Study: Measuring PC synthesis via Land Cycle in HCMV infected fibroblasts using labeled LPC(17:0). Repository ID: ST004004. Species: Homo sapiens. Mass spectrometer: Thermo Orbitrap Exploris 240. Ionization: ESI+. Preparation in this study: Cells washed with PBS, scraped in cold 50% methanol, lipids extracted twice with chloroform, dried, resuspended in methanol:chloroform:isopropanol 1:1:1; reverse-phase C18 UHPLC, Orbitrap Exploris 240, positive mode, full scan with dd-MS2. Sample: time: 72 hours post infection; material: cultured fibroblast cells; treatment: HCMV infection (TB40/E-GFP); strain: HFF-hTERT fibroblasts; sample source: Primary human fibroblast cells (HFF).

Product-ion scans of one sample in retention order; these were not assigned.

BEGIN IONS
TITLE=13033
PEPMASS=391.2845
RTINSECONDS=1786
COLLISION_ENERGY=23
53.0280 13
104.0279 13
202.0777 100
203.0824 14
210.8214 15
228.9654 19
276.8596 13
300.8509 11
324.8938 13
336.6514 13
384.9349 14
END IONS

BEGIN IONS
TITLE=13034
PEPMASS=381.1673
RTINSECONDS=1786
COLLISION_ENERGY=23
99.9134 5
165.2134 6
183.2140 5
194.2359 5
202.0778 27
302.3775 5
381.1677 100
END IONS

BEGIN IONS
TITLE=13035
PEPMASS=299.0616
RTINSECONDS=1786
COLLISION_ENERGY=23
77.8807 15
202.0774 100
203.0830 14
225.1280 18
228.9687 69
299.0613 26
END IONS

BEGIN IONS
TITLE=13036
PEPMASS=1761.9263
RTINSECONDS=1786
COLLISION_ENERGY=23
179.4841 18
180.8375 16
191.6998 19
202.0780 100
203.0810 26
226.2063 20
237.1957 19
302.7548 19
325.1631 20
334.4706 20
419.8343 22
536.6882 19
END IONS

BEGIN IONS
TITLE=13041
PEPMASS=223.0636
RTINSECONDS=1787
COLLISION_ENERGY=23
73.9535 18
106.9940 17
190.8150 16
202.0777 85
223.0627 100
END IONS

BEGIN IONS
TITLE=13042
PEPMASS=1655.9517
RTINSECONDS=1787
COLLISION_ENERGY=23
157.1183 17
169.0586 18
202.0778 100
254.8715 17
310.4156 18
534.1766 17
890.2062 18
926.3955 21
1177.0522 19
END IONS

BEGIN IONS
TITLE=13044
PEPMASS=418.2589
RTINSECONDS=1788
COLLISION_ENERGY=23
63.9653 48
73.0427 43
73.8984 53
83.9010 40
104.9753 50
125.0247 55
148.9594 56
202.0895 100
228.9627 60
313.3271 47
END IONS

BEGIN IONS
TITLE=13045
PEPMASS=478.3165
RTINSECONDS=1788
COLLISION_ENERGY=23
107.0851 82
140.0408 89
166.2139 94
206.7804 100
END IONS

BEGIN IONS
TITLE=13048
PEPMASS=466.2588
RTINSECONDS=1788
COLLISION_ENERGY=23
60.5061 100
67.3030 83
80.8108 89
82.2036 89
115.5403 94
143.8511 89
151.6147 88
196.2169 85
END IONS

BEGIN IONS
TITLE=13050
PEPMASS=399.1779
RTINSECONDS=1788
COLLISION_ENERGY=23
64.0095 2
151.0413 2
248.2621 2
399.1776 100
END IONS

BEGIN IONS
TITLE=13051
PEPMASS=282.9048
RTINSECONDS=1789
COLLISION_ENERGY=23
57.3399 92
58.1245 100
73.4372 94
74.9179 78
76.6904 85
87.7364 69
103.2149 80
END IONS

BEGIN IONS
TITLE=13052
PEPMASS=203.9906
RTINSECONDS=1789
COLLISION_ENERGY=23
55.0005 21
57.0020 22
133.8592 18
146.1932 18
155.9120 19
183.2273 19
203.9910 100
END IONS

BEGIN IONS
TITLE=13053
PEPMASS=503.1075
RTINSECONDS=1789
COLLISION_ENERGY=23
147.8759 25
149.0450 28
223.1501 28
228.9669 32
257.7281 23
281.0518 47
299.0614 100
339.7505 28
348.1183 26
351.2923 27
359.0296 26
415.0364 71
END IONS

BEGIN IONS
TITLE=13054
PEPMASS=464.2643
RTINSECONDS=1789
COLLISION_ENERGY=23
67.9673 94
70.9105 83
85.0077 95
129.1109 97
134.8596 97
347.3795 100
END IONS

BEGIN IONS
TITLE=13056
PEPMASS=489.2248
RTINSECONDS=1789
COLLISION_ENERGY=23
69.0881 5
110.8995 5
125.1654 5
186.1730 6
306.2133 5
489.2250 100
END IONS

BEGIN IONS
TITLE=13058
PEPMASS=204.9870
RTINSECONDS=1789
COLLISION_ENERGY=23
60.0532 11
88.9782 18
101.0272 10
103.0114 10
109.0415 10
168.8775 10
204.9866 100
END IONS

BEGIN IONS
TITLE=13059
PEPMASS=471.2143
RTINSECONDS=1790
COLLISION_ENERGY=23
183.7924 17
222.9078 15
228.9635 63
247.0105 16
471.2154 100
END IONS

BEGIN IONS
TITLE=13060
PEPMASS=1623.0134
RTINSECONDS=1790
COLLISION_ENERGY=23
155.9241 83
171.8627 84
191.9980 76
312.5811 93
320.8340 96
355.1856 81
677.7756 90
690.3919 100
923.9861 82
END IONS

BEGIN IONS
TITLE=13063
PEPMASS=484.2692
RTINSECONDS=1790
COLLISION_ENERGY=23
191.9963 22
217.0310 27
228.9704 100
363.0863 27
484.2749 84
END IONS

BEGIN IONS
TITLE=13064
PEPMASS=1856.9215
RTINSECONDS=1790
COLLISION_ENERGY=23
448.2658 74
493.6763 82
1338.7634 100
END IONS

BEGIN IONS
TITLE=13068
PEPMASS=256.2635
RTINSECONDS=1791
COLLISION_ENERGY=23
100.8959 1
256.2635 100
END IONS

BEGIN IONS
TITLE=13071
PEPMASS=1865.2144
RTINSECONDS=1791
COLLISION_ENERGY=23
152.3322 91
217.4166 80
323.4038 88
411.5094 90
423.0495 98
423.5868 92
548.7665 88
804.7211 99
820.6673 100
830.2432 96
END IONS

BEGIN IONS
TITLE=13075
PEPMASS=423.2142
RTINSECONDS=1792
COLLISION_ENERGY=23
55.4417 5
61.1553 5
74.0314 7
81.4234 5
87.0436 6
102.6362 6
423.2140 100
END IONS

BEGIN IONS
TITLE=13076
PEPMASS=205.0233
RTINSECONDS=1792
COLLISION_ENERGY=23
47.0023 10
80.0417 7
88.9781 11
205.0234 100
END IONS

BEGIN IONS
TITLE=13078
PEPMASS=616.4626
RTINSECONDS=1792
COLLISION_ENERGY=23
70.4887 46
70.5076 43
81.6868 42
90.4016 44
109.3854 46
122.7303 47
202.0895 100
275.5147 43
399.5993 50
532.1791 48
END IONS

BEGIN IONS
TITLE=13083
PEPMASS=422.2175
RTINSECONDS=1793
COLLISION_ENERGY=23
60.6701 18
62.3281 21
70.3123 23
75.7160 18
77.1557 19
80.7717 19
83.6386 17
96.0497 18
99.7719 19
101.3144 18
108.5698 17
133.2539 19
149.0628 18
228.9662 100
END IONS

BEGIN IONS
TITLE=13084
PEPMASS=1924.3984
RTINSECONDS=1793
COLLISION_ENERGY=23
159.1861 72
176.0075 62
202.0895 100
203.0695 83
228.6314 70
252.4975 77
263.4073 70
314.6105 67
341.5399 79
398.6679 67
638.6714 70
1220.0304 77
1847.2212 83
END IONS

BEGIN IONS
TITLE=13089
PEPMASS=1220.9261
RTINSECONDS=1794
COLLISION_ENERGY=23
140.0337 43
228.9582 100
228.9732 80
239.7609 41
245.9855 44
411.9229 49
480.0510 43
571.5787 51
580.3171 44
END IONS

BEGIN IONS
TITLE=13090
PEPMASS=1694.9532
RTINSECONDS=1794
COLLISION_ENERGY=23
152.2644 62
198.8624 64
202.0894 100
248.2181 65
367.1931 82
420.7274 73
445.8936 60
486.1428 68
END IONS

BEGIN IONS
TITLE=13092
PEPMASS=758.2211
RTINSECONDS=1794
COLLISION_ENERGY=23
149.0454 8
221.0847 17
225.0432 9
239.0953 14
281.0509 32
299.0616 100
299.0818 7
341.0182 13
355.0703 38
359.0280 37
415.0359 44
429.0883 53
475.0022 7
503.1071 47
END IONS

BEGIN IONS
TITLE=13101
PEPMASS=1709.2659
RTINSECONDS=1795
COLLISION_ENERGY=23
276.0335 88
288.5983 91
294.5190 79
346.8818 97
943.4587 100
1158.8669 93
1180.3912 80
1211.2767 82
END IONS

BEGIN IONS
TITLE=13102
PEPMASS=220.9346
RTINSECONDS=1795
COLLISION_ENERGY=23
90.9767 100
142.0544 27
175.1124 29
END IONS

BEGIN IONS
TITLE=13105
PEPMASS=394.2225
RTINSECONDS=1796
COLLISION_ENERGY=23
69.9791 72
88.9782 83
228.9667 100
END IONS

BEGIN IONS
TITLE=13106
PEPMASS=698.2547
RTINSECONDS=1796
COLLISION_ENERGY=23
77.9049 70
88.9781 100
152.0647 74
181.8484 79
228.9737 86
239.0946 90
248.7791 73
292.0455 59
306.7726 72
329.2821 65
415.0450 66
422.3622 81
668.6021 67
END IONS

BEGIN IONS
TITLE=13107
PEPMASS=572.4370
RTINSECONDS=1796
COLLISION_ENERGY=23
73.9707 48
88.9782 54
159.0970 52
192.9645 45
212.1580 42
228.9594 96
228.9741 100
355.1980 49
END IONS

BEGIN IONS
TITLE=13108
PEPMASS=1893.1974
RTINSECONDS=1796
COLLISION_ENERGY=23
161.4702 100
163.4880 99
313.9577 98
344.0444 92
901.5537 92
1187.8988 95
1393.8763 97
END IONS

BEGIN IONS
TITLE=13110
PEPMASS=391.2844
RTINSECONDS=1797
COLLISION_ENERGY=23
51.3016 74
55.7615 66
56.2255 87
67.4548 70
69.8418 74
90.0109 71
92.4444 82
104.7599 76
137.3060 85
174.6873 78
196.4724 100
219.2515 77
END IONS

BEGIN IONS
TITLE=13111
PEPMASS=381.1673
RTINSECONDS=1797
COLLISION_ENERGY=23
62.0398 6
107.0639 6
172.1853 5
228.9691 7
255.9027 5
304.8837 6
313.1259 5
381.1672 100
END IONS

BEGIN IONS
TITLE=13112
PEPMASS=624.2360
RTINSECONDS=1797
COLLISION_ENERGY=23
80.0551 92
83.9168 100
95.0048 76
100.0660 75
154.0975 86
167.1919 78
191.0158 80
203.0124 80
333.2531 79
451.1227 84
END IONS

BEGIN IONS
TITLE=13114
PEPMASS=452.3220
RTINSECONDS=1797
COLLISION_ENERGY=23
50.0565 92
94.0711 88
296.7111 99
322.9757 90
372.7721 100
425.7978 95
END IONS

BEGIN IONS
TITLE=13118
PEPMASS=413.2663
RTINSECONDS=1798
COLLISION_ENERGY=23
83.9112 10
88.0648 10
153.1084 10
202.0896 24
211.0360 11
222.1754 12
228.9677 14
361.8943 11
413.2649 100
END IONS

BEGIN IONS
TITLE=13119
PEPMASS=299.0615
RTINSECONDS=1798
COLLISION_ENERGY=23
63.9506 47
162.2084 47
202.0895 100
225.1278 48
228.9660 61
268.0465 45
281.2165 49
299.0608 51
END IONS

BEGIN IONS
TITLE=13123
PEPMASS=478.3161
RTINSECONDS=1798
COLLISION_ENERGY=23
54.0221 96
154.9281 90
174.1829 96
376.7100 100
END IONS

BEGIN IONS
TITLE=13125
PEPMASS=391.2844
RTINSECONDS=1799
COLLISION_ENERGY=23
73.0883 33
77.9096 32
88.9784 36
100.0056 28
228.9719 100
336.8048 34
374.9498 31
END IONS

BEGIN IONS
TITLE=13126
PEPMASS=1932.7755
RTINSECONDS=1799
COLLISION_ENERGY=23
155.3378 85
200.1789 80
210.8463 82
227.9630 81
240.5320 89
287.3099 80
317.6132 81
343.3346 81
529.8727 90
542.9718 88
1057.4828 100
1403.4515 98
END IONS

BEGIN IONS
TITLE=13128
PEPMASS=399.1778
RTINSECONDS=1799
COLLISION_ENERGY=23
61.5628 2
64.1932 2
68.8271 2
81.6244 2
86.1728 2
88.4676 2
127.3095 2
141.5463 2
149.0735 2
194.5334 2
225.7354 2
246.3623 2
345.5181 2
399.1776 100
END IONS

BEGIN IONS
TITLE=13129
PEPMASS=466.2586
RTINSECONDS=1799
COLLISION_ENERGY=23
61.8886 90
67.0156 97
73.0289 84
93.0388 91
160.9734 100
216.8938 81
END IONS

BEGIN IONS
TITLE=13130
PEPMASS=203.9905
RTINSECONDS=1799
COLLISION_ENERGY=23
50.0735 13
77.0703 13
88.9783 17
100.8969 13
177.9182 14
198.1452 11
202.0895 27
203.9904 100
END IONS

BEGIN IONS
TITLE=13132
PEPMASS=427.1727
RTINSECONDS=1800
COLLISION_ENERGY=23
53.9210 24
232.9952 28
360.8014 33
427.1740 100
END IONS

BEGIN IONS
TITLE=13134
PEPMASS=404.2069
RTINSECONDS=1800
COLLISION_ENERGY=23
58.9808 88
96.9259 90
153.9979 100
260.2702 83
END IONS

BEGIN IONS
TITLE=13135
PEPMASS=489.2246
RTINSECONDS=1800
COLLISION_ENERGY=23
66.9866 6
82.9274 6
88.0861 6
204.9534 6
388.6719 6
418.9943 11
489.2260 100
END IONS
